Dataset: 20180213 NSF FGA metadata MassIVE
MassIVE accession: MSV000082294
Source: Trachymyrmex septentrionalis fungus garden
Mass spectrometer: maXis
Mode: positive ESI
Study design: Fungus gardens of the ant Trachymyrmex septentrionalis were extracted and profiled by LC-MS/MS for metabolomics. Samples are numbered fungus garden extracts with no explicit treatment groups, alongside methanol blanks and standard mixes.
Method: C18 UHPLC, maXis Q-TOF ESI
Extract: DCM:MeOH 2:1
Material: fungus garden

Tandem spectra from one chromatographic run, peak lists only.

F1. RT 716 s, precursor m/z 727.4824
(727.478 100)  (685.434 16)  (686.432 11)  (682.467 10)  (164.003 9)  (439.218 9)  (724.850 9)  (725.341 7)  (725.830 7)  (561.493 6)  (601.468 6)  (641.378 6)  (583.464 6)  (584.485 6)  (373.097 6)  (529.020 5)  (581.365 5)  (443.250 5)

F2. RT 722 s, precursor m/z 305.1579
(305.156 100)  (217.187 15)  (157.100 7)  (303.137 7)  (303.311 6)

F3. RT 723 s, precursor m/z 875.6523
(875.665 100)  (873.637 25)  (203.045 20)  (873.075 17)  (132.102 17)  (117.958 14)  (578.494 14)  (301.164 12)  (399.425 12)  (651.409 12)  (286.986 12)  (739.429 10)  (158.964 10)  (173.077 10)  (810.990 10)  (873.583 10)  (873.180 10)  (836.997 10)

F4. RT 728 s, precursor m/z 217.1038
(217.104 100)  (161.119 10)  (198.103 9)  (173.101 9)  (128.060 8)  (175.126 8)  (121.074 8)  (215.158 8)  (175.108 7)  (177.114 7)  (159.089 6)  (168.087 4)

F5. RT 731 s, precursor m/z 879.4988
(286.989 100)  (879.502 73)  (283.019 22)  (287.997 8)  (575.506 8)  (304.998 7)  (576.512 5)  (461.203 5)  (286.949 4)  (600.506 4)  (623.266 4)  (577.511 3)  (268.980 3)  (288.997 3)

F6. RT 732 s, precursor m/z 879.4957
(286.991 100)  (879.501 87)  (283.019 32)  (287.989 10)  (305.001 7)  (575.505 5)  (576.511 5)  (461.204 4)  (288.996 3)  (717.462 3)

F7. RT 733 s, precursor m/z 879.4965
(286.990 100)  (879.490 68)  (283.017 12)  (304.994 8)  (287.988 8)  (623.254 4)  (226.949 3)

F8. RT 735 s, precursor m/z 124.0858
(124.088 100)  (122.075 21)  (96.082 13)  (122.103 9)  (115.844 9)

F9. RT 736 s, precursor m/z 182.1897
(182.193 100)  (97.077 16)  (180.093 16)  (146.095 15)  (122.100 13)  (168.070 13)  (123.089 12)  (137.125 12)  (108.082 12)  (155.977 11)  (124.112 10)  (159.935 10)  (116.058 9)  (97.971 9)  (139.087 9)  (129.931 8)  (141.956 8)  (137.101 7)

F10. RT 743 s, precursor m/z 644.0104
(644.015 100)  (252.858 31)  (208.832 18)  (218.913 17)  (442.709 17)  (119.962 17)  (269.897 16)  (418.980 16)  (284.770 15)  (264.880 15)  (230.924 15)  (186.906 15)  (380.847 15)  (427.025 14)  (144.078 13)  (116.882 13)  (266.868 13)  (284.887 13)

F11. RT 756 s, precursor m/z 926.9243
(246.861 100)  (264.880 39)  (677.975 32)  (739.969 32)  (260.898 27)  (721.965 27)  (278.905 24)  (266.908 21)  (295.914 19)  (248.915 19)  (737.071 18)  (851.879 18)  (322.911 18)  (213.910 18)  (217.876 17)  (253.100 17)  (324.900 17)  (652.733 16)

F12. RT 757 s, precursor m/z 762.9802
(677.967 100)  (602.027 56)  (721.958 38)  (695.986 31)  (739.962 27)  (393.966 20)  (540.010 18)  (722.964 17)  (678.980 15)  (603.021 13)  (696.982 12)  (714.005 11)  (675.985 10)  (705.992 9)  (207.924 8)  (230.891 8)  (477.985 8)  (491.989 8)

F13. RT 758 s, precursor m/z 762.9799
(677.961 100)  (695.984 94)  (602.025 65)  (721.954 54)  (540.018 53)  (739.964 32)  (477.994 20)  (521.011 20)  (677.907 19)  (722.947 19)  (675.954 19)  (393.964 18)  (679.986 18)  (603.045 16)  (696.990 16)  (740.973 15)  (622.021 15)  (363.790 14)

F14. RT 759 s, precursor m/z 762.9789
(677.963 100)  (721.946 53)  (602.025 39)  (739.971 28)  (695.971 27)  (696.983 21)  (540.001 17)  (622.024 16)  (502.014 16)  (693.929 13)  (603.026 12)  (693.970 12)  (499.990 10)  (163.991 10)  (722.970 8)  (301.837 8)  (540.099 8)  (393.961 8)

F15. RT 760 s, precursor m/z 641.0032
(602.026 100)  (188.923 38)  (480.727 35)  (603.022 32)  (386.802 31)  (479.434 31)  (104.104 31)  (164.907 29)  (494.780 28)  (232.930 28)  (295.097 26)  (418.883 24)  (640.999 22)  (602.686 21)  (460.869 21)  (506.798 20)  (539.991 20)  (556.247 20)

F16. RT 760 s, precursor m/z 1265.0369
(644.009 100)  (622.026 30)  (645.030 11)  (645.004 10)  (851.904 10)  (177.977 9)  (721.973 9)  (974.328 9)  (888.476 9)  (354.977 8)  (705.984 8)  (771.975 8)  (706.391 7)  (746.290 7)  (765.059 7)  (711.935 7)  (902.278 7)  (710.568 6)

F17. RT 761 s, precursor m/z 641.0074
(602.027 100)  (630.996 42)  (497.325 41)  (476.957 34)  (554.211 34)  (352.014 32)  (541.998 32)  (326.913 32)  (622.027 32)  (248.859 30)  (361.846 29)  (437.774 29)  (399.073 29)  (482.150 28)  (208.974 27)  (559.692 26)  (280.895 26)  (318.780 23)

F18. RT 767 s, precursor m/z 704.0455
(644.011 100)  (622.024 23)  (602.031 21)  (606.810 17)  (645.011 16)  (644.955 16)  (214.917 15)  (563.027 14)  (700.089 12)  (444.772 12)  (602.970 12)  (495.758 11)  (228.967 11)  (321.844 11)  (504.816 10)  (618.832 10)  (527.713 10)  (232.918 10)

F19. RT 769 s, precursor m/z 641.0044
(602.017 100)  (252.072 28)  (440.288 27)  (591.943 25)  (603.011 23)  (289.129 22)  (522.364 22)  (540.006 21)  (266.922 18)  (518.007 17)  (485.106 17)  (497.993 16)  (637.968 16)  (468.750 15)  (491.818 15)  (582.013 15)  (402.361 14)  (409.796 14)

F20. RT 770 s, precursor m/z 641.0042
(602.024 100)  (455.988 38)  (603.027 38)  (419.755 28)  (516.721 28)  (592.636 27)  (601.974 25)  (522.719 25)  (595.982 24)  (519.006 24)  (249.854 23)  (478.989 23)  (252.951 22)  (601.085 21)  (191.041 20)  (396.848 20)  (622.031 20)  (346.858 20)

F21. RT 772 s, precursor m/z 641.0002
(602.022 100)  (640.998 41)  (603.041 31)  (308.837 21)  (623.047 19)  (382.803 17)  (304.829 17)  (177.981 17)  (477.987 17)  (630.996 16)  (435.269 16)  (618.644 14)  (475.992 14)  (228.977 13)  (469.689 13)  (588.946 13)  (454.676 13)  (582.990 13)

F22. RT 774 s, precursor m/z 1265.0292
(644.009 100)  (645.006 18)  (622.035 16)  (645.423 6)  (520.714 6)  (888.528 5)  (806.545 5)  (647.026 5)  (621.936 4)  (803.089 4)  (626.761 4)  (721.949 4)  (511.749 3)  (623.112 3)  (644.791 3)  (976.135 3)  (626.688 3)  (705.994 3)

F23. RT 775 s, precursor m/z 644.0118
(644.013 100)  (602.032 34)  (517.998 16)  (448.670 15)  (503.154 12)  (209.969 11)  (357.084 11)  (540.029 11)  (226.971 10)  (520.750 10)  (639.952 10)  (455.882 9)  (186.859 9)  (467.138 9)  (275.011 9)  (587.296 9)  (487.089 9)  (562.003 9)

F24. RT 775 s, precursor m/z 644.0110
(644.005 100)  (602.028 34)  (193.974 13)  (412.126 12)  (521.750 11)  (309.964 10)  (352.946 10)  (449.232 10)  (473.694 9)  (391.962 9)  (531.509 9)  (562.011 9)  (639.963 9)  (454.729 9)  (622.030 9)  (248.924 9)  (309.912 9)  (186.952 8)

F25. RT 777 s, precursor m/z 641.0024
(602.028 100)  (604.034 20)  (317.991 19)  (603.032 18)  (319.000 16)  (486.674 13)  (327.955 12)  (381.182 12)  (538.020 12)  (240.015 11)  (582.117 11)  (518.017 11)  (330.879 10)  (396.803 9)  (505.214 8)  (477.760 8)

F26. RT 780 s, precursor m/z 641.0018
(602.026 100)  (640.993 38)  (530.635 19)  (603.013 17)  (296.883 17)  (622.015 16)  (510.724 15)  (518.003 15)  (235.074 13)  (513.747 13)  (518.121 13)  (256.927 12)  (623.035 12)  (276.808 12)  (425.468 10)  (406.918 10)  (619.954 8)  (550.987 6)

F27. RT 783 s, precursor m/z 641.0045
(602.019 100)  (603.021 21)  (288.914 19)  (502.312 16)  (364.900 15)  (350.941 14)  (619.953 13)  (346.933 13)  (341.240 12)  (580.085 12)  (356.790 11)  (517.995 10)  (501.991 8)  (489.101 8)  (601.906 6)

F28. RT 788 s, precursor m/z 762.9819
(677.966 100)  (721.951 63)  (695.975 45)  (602.023 41)  (539.997 38)  (739.968 35)  (622.043 28)  (478.000 22)  (705.971 22)  (140.066 22)  (719.955 21)  (715.970 16)  (696.982 15)  (722.948 14)  (463.945 14)  (415.970 13)  (428.857 13)  (673.971 13)

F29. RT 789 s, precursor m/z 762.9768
(677.967 100)  (695.976 66)  (721.949 49)  (602.020 43)  (739.974 33)  (603.027 19)  (622.029 14)  (723.963 14)  (676.985 13)  (540.004 12)  (351.954 11)  (678.970 11)  (465.901 11)  (445.085 10)  (678.098 10)  (693.921 10)  (248.043 10)  (657.939 10)

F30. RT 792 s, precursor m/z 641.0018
(602.024 100)  (622.036 38)  (602.356 21)  (281.827 20)  (232.925 19)  (603.020 18)  (428.845 16)  (603.080 15)  (560.746 15)  (517.997 14)  (347.970 14)  (334.930 13)  (438.804 13)  (540.015 13)  (601.081 13)  (602.090 12)  (421.979 12)  (429.771 12)

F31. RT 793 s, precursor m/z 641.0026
(602.020 100)  (538.987 16)  (555.956 15)  (603.037 13)  (603.002 11)  (587.206 10)  (577.450 10)  (518.018 10)  (339.015 10)  (433.315 9)  (540.015 9)  (563.697 8)  (346.897 8)  (601.918 7)  (435.996 7)  (462.783 7)  (622.023 7)  (428.800 6)

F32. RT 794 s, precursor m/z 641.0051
(602.030 100)  (603.027 16)  (641.010 14)  (638.965 10)  (562.008 9)  (539.998 8)  (453.990 8)  (604.036 8)  (472.734 7)  (544.766 6)  (603.990 6)  (356.982 6)  (478.065 6)  (622.022 5)  (503.865 5)  (439.039 4)

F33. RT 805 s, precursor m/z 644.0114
(644.015 100)  (602.026 24)  (391.956 15)  (417.976 10)  (582.016 10)  (461.989 9)  (582.955 8)  (244.928 8)  (478.431 8)  (290.005 8)  (430.808 8)  (604.019 8)  (521.637 8)  (539.999 8)  (619.922 7)  (427.145 7)  (226.956 7)  (425.928 7)

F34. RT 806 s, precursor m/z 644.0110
(644.010 100)  (602.027 43)  (604.101 16)  (191.956 15)  (224.938 14)  (540.005 12)  (476.869 11)  (373.962 11)  (599.967 11)  (167.198 10)  (415.743 10)  (631.002 10)  (641.006 10)  (314.956 10)  (482.991 10)  (239.038 9)  (617.960 9)  (270.982 9)

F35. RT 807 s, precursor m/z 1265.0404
(644.014 100)  (643.943 16)  (570.633 16)  (162.051 14)  (622.031 12)  (1092.893 11)  (465.803 11)  (626.487 10)  (796.163 10)  (710.464 9)  (542.837 9)  (542.970 8)  (791.044 8)  (731.948 7)  (651.708 7)  (705.971 7)  (496.753 7)  (646.968 7)

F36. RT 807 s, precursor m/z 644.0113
(644.011 100)  (602.033 77)  (582.011 27)  (558.016 23)  (518.012 19)  (604.025 19)  (543.028 13)  (433.728 12)  (469.682 12)  (500.002 12)  (457.972 11)  (539.999 11)  (478.987 11)  (534.831 11)  (209.845 10)  (351.966 10)  (478.003 10)  (619.955 9)

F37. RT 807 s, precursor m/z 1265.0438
(644.023 100)  (645.003 19)  (599.652 12)  (534.767 11)  (580.539 11)  (643.942 10)  (881.849 10)  (615.739 10)  (582.791 9)  (1126.675 9)  (618.520 9)  (424.824 7)  (413.746 7)  (646.023 7)  (622.029 7)  (668.716 7)  (575.770 6)  (705.980 5)

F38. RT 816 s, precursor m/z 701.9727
(644.009 100)  (645.010 11)  (396.780 10)  (685.952 9)  (484.836 9)  (537.138 9)  (680.007 8)  (499.162 8)  (537.956 8)  (665.949 7)  (471.134 6)  (560.576 6)  (642.663 5)  (622.741 5)  (602.024 5)  (614.011 4)  (573.802 4)

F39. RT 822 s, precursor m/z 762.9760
(677.961 100)  (721.953 39)  (695.986 33)  (602.038 29)  (622.029 25)  (706.992 19)  (678.975 18)  (739.956 17)  (693.969 16)  (612.389 14)  (696.974 12)  (746.902 12)  (234.863 11)  (623.034 11)  (667.044 11)  (248.977 9)  (619.933 9)  (307.953 9)

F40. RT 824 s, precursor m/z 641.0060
(602.023 100)  (641.000 18)  (601.952 11)  (603.024 11)  (582.023 8)  (633.745 8)  (518.016 7)  (188.027 7)  (562.015 7)  (637.802 6)  (236.246 6)  (492.725 6)  (548.819 6)  (326.948 6)  (373.961 5)  (538.001 5)  (620.971 5)  (636.686 5)

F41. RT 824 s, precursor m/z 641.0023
(602.026 100)  (603.021 29)  (540.023 21)  (455.987 11)  (295.200 11)  (406.761 11)  (330.004 11)  (299.986 11)  (621.987 11)  (540.915 10)  (260.936 10)  (637.967 10)  (538.011 9)  (373.958 6)  (456.983 6)  (321.203 4)

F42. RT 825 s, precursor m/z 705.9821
(705.978 100)  (644.016 85)  (602.021 47)  (686.006 11)  (645.004 11)  (341.867 10)  (538.009 10)  (637.988 9)  (274.940 9)  (517.998 8)  (519.993 8)  (703.960 6)  (475.996 6)  (665.986 6)  (456.002 5)  (603.020 5)  (665.947 4)

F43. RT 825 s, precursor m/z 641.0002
(602.027 100)  (470.856 13)  (582.762 11)  (387.224 11)  (603.053 9)  (624.794 9)  (435.999 9)  (536.739 9)  (540.007 9)  (603.186 8)  (541.004 8)  (392.949 8)  (460.001 7)  (518.018 7)  (460.783 7)  (460.981 7)  (541.989 6)  (603.013 6)

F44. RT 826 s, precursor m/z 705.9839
(644.009 100)  (705.974 59)  (602.031 28)  (645.007 28)  (685.969 13)  (499.977 10)  (622.002 9)  (622.039 8)  (467.278 8)  (412.700 8)  (495.998 8)  (686.028 7)  (462.745 7)  (619.970 6)  (454.789 6)  (373.073 6)  (686.966 6)  (562.012 5)

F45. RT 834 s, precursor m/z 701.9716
(644.012 100)  (645.012 26)  (602.025 22)  (677.990 12)  (580.135 12)  (517.989 11)  (622.055 11)  (319.186 11)  (658.003 11)  (350.816 10)  (621.712 8)  (452.854 8)  (646.008 8)  (534.236 7)  (396.759 7)  (460.888 7)  (504.692 6)  (512.724 6)

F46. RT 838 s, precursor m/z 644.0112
(644.013 100)  (455.993 23)  (601.989 20)  (602.025 16)  (473.925 16)  (601.897 15)  (191.957 14)  (329.960 14)  (599.957 14)  (290.913 13)  (320.779 13)  (519.985 12)  (393.982 12)  (492.915 11)  (444.173 11)  (601.955 11)  (639.978 11)  (499.999 10)

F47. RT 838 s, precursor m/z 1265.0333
(644.011 100)  (645.012 24)  (622.048 9)  (599.855 8)  (584.688 7)  (705.998 6)  (644.165 6)  (663.670 6)  (760.611 6)  (570.016 5)  (508.740 5)  (591.711 5)  (555.968 5)  (718.639 4)  (585.758 3)

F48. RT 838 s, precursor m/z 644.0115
(644.006 100)  (602.016 84)  (214.914 18)  (582.028 14)  (637.973 10)  (258.963 9)  (384.875 9)  (603.020 9)  (501.992 8)  (641.971 8)  (478.996 8)  (186.958 8)  (394.970 8)  (499.979 7)  (539.993 7)  (360.837 7)  (601.964 7)  (291.986 5)

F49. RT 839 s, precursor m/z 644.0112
(644.005 100)  (602.017 51)  (603.018 14)  (538.003 13)  (518.040 12)  (540.006 12)  (320.012 12)  (619.972 12)  (138.984 11)  (453.978 11)  (478.968 10)  (542.001 10)  (290.874 10)  (575.974 8)  (436.995 8)  (602.922 8)  (518.002 7)  (639.995 6)

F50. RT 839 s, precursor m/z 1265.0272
(644.010 100)  (645.019 23)  (646.025 12)  (826.257 9)  (622.031 8)  (555.730 8)  (644.966 7)  (890.756 7)  (887.705 6)  (645.165 6)  (338.854 6)  (583.705 5)  (608.739 5)  (645.970 5)  (530.660 5)  (608.786 5)  (518.702 5)  (644.735 5)
